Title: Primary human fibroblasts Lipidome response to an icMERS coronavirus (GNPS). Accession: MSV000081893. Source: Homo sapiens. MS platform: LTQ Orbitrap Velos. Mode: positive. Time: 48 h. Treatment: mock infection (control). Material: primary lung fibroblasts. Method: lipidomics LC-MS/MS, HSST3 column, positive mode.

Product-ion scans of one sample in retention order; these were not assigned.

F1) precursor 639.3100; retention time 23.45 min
[
583.248;100,
527.186;30,
582.245;21,
639.311;18,
526.183;14,
394.089;8,
395.091;7,
393.086;4,
338.027;3,
337.023;3
]

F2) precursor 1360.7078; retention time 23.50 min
[
1042.398;100,
1343.075;44,
660.299;32,
1250.735;27,
846.737;22,
816.867;21,
578.759;19,
1324.239;19,
867.590;18,
1330.070;16
]

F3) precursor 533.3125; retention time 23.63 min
[
420.380;100,
515.504;63,
421.446;53,
377.443;18,
514.682;17,
419.388;17,
525.058;17,
516.446;12,
378.436;11,
475.431;11
]

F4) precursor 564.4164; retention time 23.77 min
[
480.480;100,
508.462;44,
546.511;4,
481.535;2
]

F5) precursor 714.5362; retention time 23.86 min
[
697.530;100,
283.266;36,
669.389;26,
415.339;3,
698.288;2,
655.585;2
]

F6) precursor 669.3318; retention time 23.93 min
[
613.269;100,
369.183;100,
557.206;54,
669.332;49,
313.120;29,
181.026;17,
283.109;12,
245.094;7,
501.144;3,
383.198;3
]

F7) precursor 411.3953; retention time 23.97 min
[
393.392;100,
355.141;24,
394.380;21,
369.197;19,
351.375;13,
365.312;10,
392.482;9,
383.409;8,
375.399;8,
323.161;8
]

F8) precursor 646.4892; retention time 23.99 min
[
534.486;100,
631.568;20,
599.615;19,
541.553;12,
475.495;10,
492.470;8,
518.514;6,
422.393;4,
574.582;4,
517.464;4
]

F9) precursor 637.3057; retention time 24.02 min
[
581.242;100,
525.180;38,
393.086;15,
637.304;15,
337.024;6,
469.117;4
]

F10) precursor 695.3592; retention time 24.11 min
[
687.088;100,
677.532;53,
635.420;48,
678.495;45,
676.639;26,
184.019;20,
639.467;18,
311.374;15,
621.504;11,
637.550;10
]

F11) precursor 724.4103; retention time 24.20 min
[
706.606;100,
310.277;92,
309.292;78,
707.597;72,
675.653;57,
665.531;45,
689.601;39,
690.642;37,
692.654;36,
705.787;34
]

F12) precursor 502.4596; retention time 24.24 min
[
390.377;100,
363.353;45,
389.428;8,
140.064;5,
485.377;4,
391.070;4,
251.204;3,
484.439;3
]

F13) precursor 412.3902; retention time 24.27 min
[
395.335;100,
367.307;65,
357.238;43,
350.360;30,
396.413;27,
269.247;19,
273.176;19,
355.369;18,
377.304;18,
287.077;15
]

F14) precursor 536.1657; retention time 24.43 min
[
299.062;100,
281.051;55,
149.045;51,
415.036;45,
344.976;21,
359.028;15,
167.055;15,
223.063;11,
221.084;10,
341.018;8
]

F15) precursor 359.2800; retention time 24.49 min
[
341.332;100,
303.187;34,
342.258;25,
233.236;19,
301.365;17,
313.340;17,
275.154;13,
299.239;13,
331.399;12,
271.237;11
]

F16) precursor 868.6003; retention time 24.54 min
[
227.178;100,
851.676;74,
309.311;15,
850.737;10,
487.430;6,
683.733;4,
431.389;4,
531.408;4,
661.676;4,
475.379;3
]

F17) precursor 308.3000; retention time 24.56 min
[
290.293;100,
206.225;34,
220.204;27,
192.231;21,
234.256;20,
208.200;20,
178.220;18,
111.114;18,
97.084;17,
194.213;17
]

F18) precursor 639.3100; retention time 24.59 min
[
583.249;100,
527.186;29,
582.246;21,
639.312;19,
526.183;13,
394.090;7,
395.092;6,
393.086;4,
471.122;3,
338.027;3
]

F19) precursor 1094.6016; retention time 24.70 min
[
777.622;100,
909.632;85,
625.528;62,
493.325;47,
341.276;20,
1077.618;10,
776.926;8,
1076.538;5,
1034.100;4,
1009.790;4
]

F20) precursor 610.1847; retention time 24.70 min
[
285.009;100,
355.070;79,
221.084;52,
299.062;50,
149.045;49,
239.095;34,
281.051;30,
400.984;26,
418.995;18,
344.976;17
]

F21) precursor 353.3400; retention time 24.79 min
[
335.340;100,
317.364;67,
151.136;58,
193.198;41,
123.121;38,
109.108;30,
165.157;30,
191.176;29,
137.166;20,
233.255;16
]

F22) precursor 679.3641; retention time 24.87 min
[
184.073;100,
185.077;12,
309.278;3,
505.348;2
]

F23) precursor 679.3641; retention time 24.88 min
[
184.010;100,
661.540;51,
662.544;18,
621.420;18,
660.601;14,
309.340;12,
505.409;10,
423.326;8,
567.406;7,
185.011;7
]

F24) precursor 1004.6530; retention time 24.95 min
[
215.127;100,
429.248;66,
327.252;40,
111.044;30,
541.372;22,
129.055;21,
643.368;21,
197.117;17,
101.060;10,
309.278;8
]

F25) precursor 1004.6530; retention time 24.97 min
[
969.737;100,
857.555;21,
643.439;21,
541.433;12,
987.732;12,
755.600;8,
429.259;6,
771.483;5,
883.660;4,
559.505;3
]

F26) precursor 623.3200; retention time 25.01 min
[
567.376;100,
566.397;95,
565.441;13
]

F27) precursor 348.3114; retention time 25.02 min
[
330.309;100,
331.247;67,
151.056;59,
313.282;30,
152.093;28,
286.346;18,
169.104;12,
133.128;11,
177.155;8,
208.208;8
]

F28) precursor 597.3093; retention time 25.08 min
[
579.536;100,
537.546;46,
578.566;44,
541.343;44,
580.659;28,
539.451;19,
341.359;17,
340.282;15,
523.509;14,
565.478;12
]

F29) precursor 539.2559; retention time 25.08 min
[
159.080;100,
107.049;41,
175.015;24,
284.267;16,
231.078;14,
131.086;12,
283.263;10,
133.065;4,
145.065;4,
131.049;4
]

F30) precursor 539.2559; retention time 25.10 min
[
483.263;100,
521.562;55,
522.441;42,
159.053;32,
231.082;30,
253.130;16,
175.009;11,
520.573;8,
283.255;8,
506.204;4
]

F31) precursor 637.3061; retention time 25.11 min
[
581.242;100,
525.180;37,
637.305;16,
393.086;14,
337.024;6,
469.117;4
]

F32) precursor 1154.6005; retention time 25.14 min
[
1137.856;100,
898.931;34,
739.569;33,
1136.855;31,
1067.700;28,
940.780;26,
1122.854;26,
584.430;20,
783.575;18,
784.625;18
]

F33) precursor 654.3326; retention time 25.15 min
[
637.472;100,
636.712;54,
542.504;31,
310.298;9,
635.803;8,
501.512;7,
309.306;7,
582.653;7,
486.487;7,
283.274;6
]

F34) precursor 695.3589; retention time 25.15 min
[
184.073;100,
123.116;23,
324.217;19,
621.395;18,
325.220;16,
457.194;14,
185.076;13,
309.277;11,
371.218;10,
372.223;10
]

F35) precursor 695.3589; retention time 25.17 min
[
677.620;100,
676.648;37,
678.503;27,
637.592;26,
635.577;24,
639.515;20,
663.589;19,
621.562;19,
372.306;18,
371.393;16
]

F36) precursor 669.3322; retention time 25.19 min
[
613.269;100,
369.183;70,
669.332;45,
557.207;36,
181.026;10,
313.120;8,
301.157;8,
501.144;4,
245.094;4,
283.109;3
]

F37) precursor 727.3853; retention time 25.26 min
[
669.330;100,
613.268;82,
184.073;54,
369.182;28,
543.399;25,
544.403;24,
146.981;12,
557.209;10,
543.501;5,
668.393;4
]

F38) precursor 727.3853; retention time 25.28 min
[
669.471;100,
667.526;20,
668.827;20,
709.568;11,
628.697;4,
710.606;4,
708.558;3,
670.436;3,
695.593;2
]

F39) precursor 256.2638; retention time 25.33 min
[
238.165;100,
239.093;74,
196.137;34,
220.218;17,
221.184;15,
197.108;12,
228.223;11,
210.154;8,
200.158;8,
224.262;8
]

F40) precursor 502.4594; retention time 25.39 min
[
390.368;100,
363.338;45,
485.361;14,
484.470;11,
389.352;8,
140.114;6,
251.160;3,
391.471;2,
444.395;2,
467.371;2
]

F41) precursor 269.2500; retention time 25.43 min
[
251.226;100,
233.243;26,
199.213;7,
185.134;7,
213.113;6,
171.064;5,
269.247;4,
209.212;4,
157.120;4,
123.141;3
]

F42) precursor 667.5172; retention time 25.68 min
[
496.352;100,
184.073;47,
440.291;32,
580.409;26,
376.258;24,
524.347;21,
309.279;15,
412.296;14,
291.192;13,
229.142;11
]

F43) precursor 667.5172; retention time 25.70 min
[
580.487;100,
649.590;12,
609.561;6,
650.638;5,
611.247;5,
607.598;3,
591.558;2,
593.526;2,
621.439;2,
635.653;2
]

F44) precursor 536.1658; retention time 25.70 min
[
299.061;100,
281.051;56,
149.045;51,
415.036;44,
344.976;20,
359.028;16,
167.055;15,
223.063;10,
221.084;9,
341.017;7
]

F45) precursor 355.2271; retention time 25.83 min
[
299.220;100,
337.348;63,
295.262;30,
338.420;16,
267.184;9,
281.275;6,
312.372;5,
313.341;5,
309.329;5,
311.363;3
]

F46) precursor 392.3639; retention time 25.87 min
[
374.358;100,
375.303;28,
280.282;21,
149.024;16,
308.332;15,
337.207;10,
279.272;9,
334.356;9,
150.055;8,
336.340;7
]

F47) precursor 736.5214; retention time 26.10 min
[
227.211;100,
719.614;84,
171.136;40,
654.539;35,
718.664;17,
228.018;4,
677.602;4,
678.614;3,
487.555;3,
675.657;3
]

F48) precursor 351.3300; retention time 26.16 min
[
333.280;100,
293.251;38,
315.318;11,
305.332;7,
277.280;6,
109.060;5,
207.206;5,
165.169;5,
319.372;5,
151.088;5
]

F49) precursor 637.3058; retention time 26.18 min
[
581.242;100,
525.180;37,
393.086;15,
637.303;14,
337.023;6,
469.116;5
]

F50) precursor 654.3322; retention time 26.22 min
[
637.550;100,
636.727;25,
596.516;24,
542.558;8,
581.567;7,
635.893;6,
598.343;5,
580.620;4,
397.367;4,
594.637;4
]

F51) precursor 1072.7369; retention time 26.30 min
[
227.134;100,
1055.834;100,
337.410;26,
1054.806;20,
255.277;15,
331.249;13,
829.773;10,
1039.749;10,
790.647;9,
359.317;7
]

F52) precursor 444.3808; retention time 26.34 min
[
426.402;100,
427.327;73,
388.320;22,
318.206;18,
324.388;15,
409.328;13,
316.939;8,
372.366;8,
370.296;7,
408.232;7
]

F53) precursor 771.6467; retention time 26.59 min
[
753.723;100,
754.653;40,
735.741;40,
659.608;38,
711.670;35,
712.684;27,
713.615;22,
626.907;15,
684.561;14,
673.616;13
]

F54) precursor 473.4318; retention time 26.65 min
[
455.462;100,
417.308;76,
456.380;39,
415.478;11,
437.399;10,
413.280;10,
341.306;9,
427.458;9,
244.122;8,
347.316;8
]

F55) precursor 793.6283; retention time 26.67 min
[
775.738;100,
608.745;83,
733.640;54,
717.687;37,
761.655;35,
735.595;33,
705.751;28,
695.673;21,
784.776;21,
719.694;20
]

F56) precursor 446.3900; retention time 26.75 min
[
430.138;100,
446.397;81,
428.454;61,
429.319;51,
346.328;23,
297.245;12,
345.223;11,
245.204;10,
390.275;10,
373.144;7
]

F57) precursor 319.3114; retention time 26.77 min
[
301.273;100,
207.131;17,
151.133;14,
135.022;13,
175.107;12,
193.105;12,
235.260;12,
217.131;11,
273.159;10,
249.202;10
]

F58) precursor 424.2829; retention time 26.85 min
[
237.114;100,
406.425;55,
266.107;43,
422.292;28,
265.113;14,
282.151;13,
378.384;12,
407.417;12,
405.427;12,
388.458;7
]

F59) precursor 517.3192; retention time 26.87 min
[
499.439;100,
391.197;47,
377.175;45,
251.104;19,
476.444;18,
500.457;16,
498.511;16,
461.407;14,
471.430;14,
481.388;13
]

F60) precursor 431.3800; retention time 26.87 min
[
312.297;100,
98.984;79,
311.294;30,
208.953;28,
210.950;14,
361.025;12,
343.015;5,
123.080;4,
320.918;3,
149.045;3
]
